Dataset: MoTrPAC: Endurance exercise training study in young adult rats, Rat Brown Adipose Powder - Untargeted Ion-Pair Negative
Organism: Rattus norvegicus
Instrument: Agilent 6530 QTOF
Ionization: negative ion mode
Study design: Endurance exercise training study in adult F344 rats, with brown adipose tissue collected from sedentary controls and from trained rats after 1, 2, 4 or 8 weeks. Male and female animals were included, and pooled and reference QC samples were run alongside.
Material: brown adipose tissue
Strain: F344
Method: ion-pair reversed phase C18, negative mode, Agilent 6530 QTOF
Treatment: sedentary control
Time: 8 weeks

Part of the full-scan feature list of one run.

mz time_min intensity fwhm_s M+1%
286.969 6.52 5.4e3 11 -
453.036 6.52 5.3e3 7 -
362.956 6.52 3.0e3 12 -
346.056 6.52 2.9e3 13 -
418.967 6.52 2.7e3 7 -
342.979 6.52 2.7e3 5 -
288.964 6.52 2.5e3 12 -
306.952 6.54 4.7e3 9 -
328.939 6.54 3.4e3 8 -
450.977 6.54 3.3e3 11 -
463.014 6.54 3.1e3 6 -
266.959 6.54 3.0e3 11 -
405.001 6.54 2.8e3 11 -
242.964 6.54 2.7e3 8 -
528.998 6.54 2.7e3 12 -
440.953 6.54 2.5e3 6 -
434.946 6.54 2.4e3 9 -
296.971 6.54 2.4e3 11 -
446.953 6.54 2.3e3 7 -
401.045 6.55 9.0e3 5 -
388.957 6.55 7.0e3 7 -
489.042 6.55 5.9e3 10 -
311.015 6.55 5.3e3 6 -
422.996 6.55 5.2e3 4 -
374.993 6.55 5.2e3 14 -
408.991 6.55 4.8e3 7 -
428.996 6.55 3.9e3 8 -
236.948 6.55 3.4e3 11 -
282.958 6.55 3.4e3 12 -
392.967 6.55 3.2e3 11 -
400.971 6.55 3.1e3 8 -
302.988 6.55 2.6e3 5 -
549.063 6.57 1.2e4 6 -
980.016 6.57 1.2e4 88 32
200.955 6.57 6.8e3 7 -
276.941 6.57 5.4e3 10 -
363.012 6.57 4.7e3 10 -
393.019 6.57 4.3e3 7 -
579.073 6.57 3.8e3 6 -
490.992 6.57 3.7e3 11 -
469.008 6.57 3.6e3 11 -
520.998 6.57 3.2e3 12 -
312.969 6.57 2.7e3 10 -
484.975 6.57 2.6e3 11 -
475.022 6.57 2.6e3 11 -
404.968 6.57 2.6e3 6 -
332.996 6.57 2.5e3 7 -
495.061 6.57 2.4e3 4 -
435.011 6.57 2.3e3 6 -
547.055 6.59 8.9e3 6 -
316.980 6.59 8.6e3 14 -
378.981 6.59 7.6e3 11 -
571.046 6.59 7.3e3 5 -
377.057 6.59 6.7e3 6 -
555.085 6.59 6.3e3 6 -
385.003 6.59 4.7e3 7 -
531.092 6.59 4.2e3 7 -
347.045 6.59 3.6e3 8 -
160.962 6.59 3.5e3 9 -
660.994 6.59 3.4e3 7 -
190.974 6.59 3.3e3 7 -
639.008 6.59 3.2e3 8 -
412.955 6.59 2.9e3 7 -
230.966 6.59 2.7e3 8 -
577.065 6.59 2.7e3 7 -
506.962 6.59 2.6e3 11 -
601.055 6.59 2.5e3 7 -
853.058 6.59 2.5e3 4 -
541.035 6.60 1.2e4 7 18
543.096 6.60 6.8e3 5 -
438.995 6.60 6.6e3 9 -
281.004 6.60 5.7e3 7 -
364.969 6.60 4.9e3 7 -
260.026 6.60 4.8e3 10 -
549.113 6.60 4.8e3 4 -
445.010 6.60 3.8e3 9 -
667.010 6.60 3.7e3 6 -
515.104 6.60 3.1e3 5 -
605.042 6.60 3.0e3 6 -
829.065 6.60 2.7e3 5 -
287.023 6.60 2.5e3 7 -
1051.948 6.60 2.5e3 42 -
507.077 6.60 2.4e3 5 -
801.060 6.60 2.4e3 6 -
315.097 6.62 9.0e3 6 19
382.995 6.62 5.5e3 6 -
132.924 6.62 5.4e3 13 -
491.114 6.62 5.3e3 5 -
431.149 6.62 4.9e3 4 -
391.082 6.62 4.6e3 6 -
543.049 6.62 4.3e3 5 -
473.085 6.62 4.0e3 5 -
409.167 6.62 4.0e3 4 -
117.929 6.62 3.8e3 12 -
445.069 6.62 3.4e3 6 -
456.998 6.62 3.4e3 12 -
148.981 6.62 3.1e3 10 -
501.059 6.62 3.0e3 7 -
263.037 6.62 3.0e3 4 -
116.051 6.62 2.8e3 5 -
397.099 6.62 2.6e3 4 -
365.069 6.62 2.6e3 5 -
611.144 6.62 2.5e3 20 -
527.011 6.62 2.4e3 9 -
823.044 6.62 2.4e3 5 -
443.075 6.64 1.1e4 5 -
381.009 6.64 9.0e3 12 -
429.155 6.64 8.9e3 5 -
59.015 6.64 8.7e3 14 -
323.041 6.64 6.5e3 5 -
381.035 6.64 6.0e3 4 -
379.044 6.64 5.8e3 7 -
261.040 6.64 5.7e3 5 -
407.172 6.64 5.1e3 5 -
146.983 6.64 5.0e3 12 -
92.929 6.64 4.6e3 5 -
300.040 6.64 4.4e3 12 -
367.089 6.64 4.3e3 5 -
307.068 6.64 4.1e3 5 -
505.140 6.64 3.9e3 4 -
225.065 6.64 3.8e3 5 -
100.934 6.64 3.6e3 13 -
301.055 6.64 3.4e3 7 -
463.028 6.64 3.4e3 4 -
449.092 6.64 3.3e3 4 -
416.980 6.64 3.0e3 11 -
507.136 6.64 2.9e3 4 -
583.062 6.64 2.7e3 4 -
476.960 6.64 2.7e3 10 -
1037.933 6.64 2.6e3 20 -
460.975 6.64 2.4e3 4 -
176.988 6.64 2.4e3 10 -
403.022 6.64 2.3e3 6 -
423.003 6.65 7.0e3 6 -
236.971 6.65 7.0e3 16 -
346.297 6.65 4.9e3 14 -
99.926 6.65 4.4e3 15 -
387.022 6.65 4.3e3 4 -
421.007 6.65 3.5e3 6 -
115.921 6.65 3.1e3 13 -
223.021 6.65 2.3e3 12 -
356.997 6.67 8.7e3 12 -
290.965 6.67 5.5e3 4 -
514.981 6.67 4.7e3 6 -
455.081 6.67 3.7e3 5 -
459.040 6.67 3.1e3 4 -
328.997 6.69 9.8e3 5 -
283.020 6.69 8.7e3 4 -
437.057 6.69 6.7e3 4 -
656.973 6.69 6.3e3 3 -
752.995 6.69 6.2e3 3 -
461.047 6.69 5.7e3 10 -
297.036 6.69 4.4e3 3 -
478.947 6.69 3.7e3 3 -
1007.007 6.69 3.0e3 4 67
1013.018 6.69 2.9e3 7 -
1038.944 6.69 2.9e3 8 -
641.001 6.69 2.5e3 6 -
819.028 6.70 6.2e3 4 -
574.964 6.70 6.1e3 15 -
828.988 6.70 6.1e3 10 25
1016.968 6.70 4.9e3 10 29
288.943 6.70 4.6e3 22 -
1194.996 6.70 4.6e3 9 -
253.048 6.70 4.3e3 5 -
592.936 6.70 3.9e3 13 -
733.015 6.70 3.3e3 9 -
919.995 6.70 3.2e3 12 -
570.282 6.70 2.4e3 10 -
813.012 6.70 2.3e3 7 -
488.972 6.70 2.3e3 7 -
991.041 6.72 9.5e3 7 28
1112.985 6.72 9.0e3 11 -
634.992 6.72 8.9e3 11 18
994.984 6.72 5.9e3 7 -
400.937 6.72 5.4e3 10 -
1179.020 6.72 5.2e3 6 -
985.025 6.72 5.0e3 6 -
1196.991 6.72 4.1e3 6 45
822.973 6.72 3.7e3 10 -
764.950 6.72 3.6e3 11 -
1132.957 6.72 3.3e3 10 -
553.987 6.72 2.7e3 11 -
1002.996 6.72 2.6e3 6 -
80.964 6.72 2.3e3 7 -
642.914 6.74 7.3e3 6 14
178.885 6.74 6.0e3 12 -
1163.053 6.74 5.9e3 5 25
1188.985 6.74 4.8e3 9 36
639.914 6.74 4.6e3 6 -
1001.002 6.74 4.1e3 8 -
1157.037 6.74 3.9e3 5 -
472.902 6.74 3.8e3 6 -
152.997 6.74 3.7e3 7 -
740.966 6.74 3.2e3 7 -
878.214 6.74 2.4e3 7 37
936.963 6.75 9.9e3 8 20
470.900 6.75 8.2e3 7 -
468.900 6.75 7.4e3 6 -
687.047 6.75 5.5e3 6 -
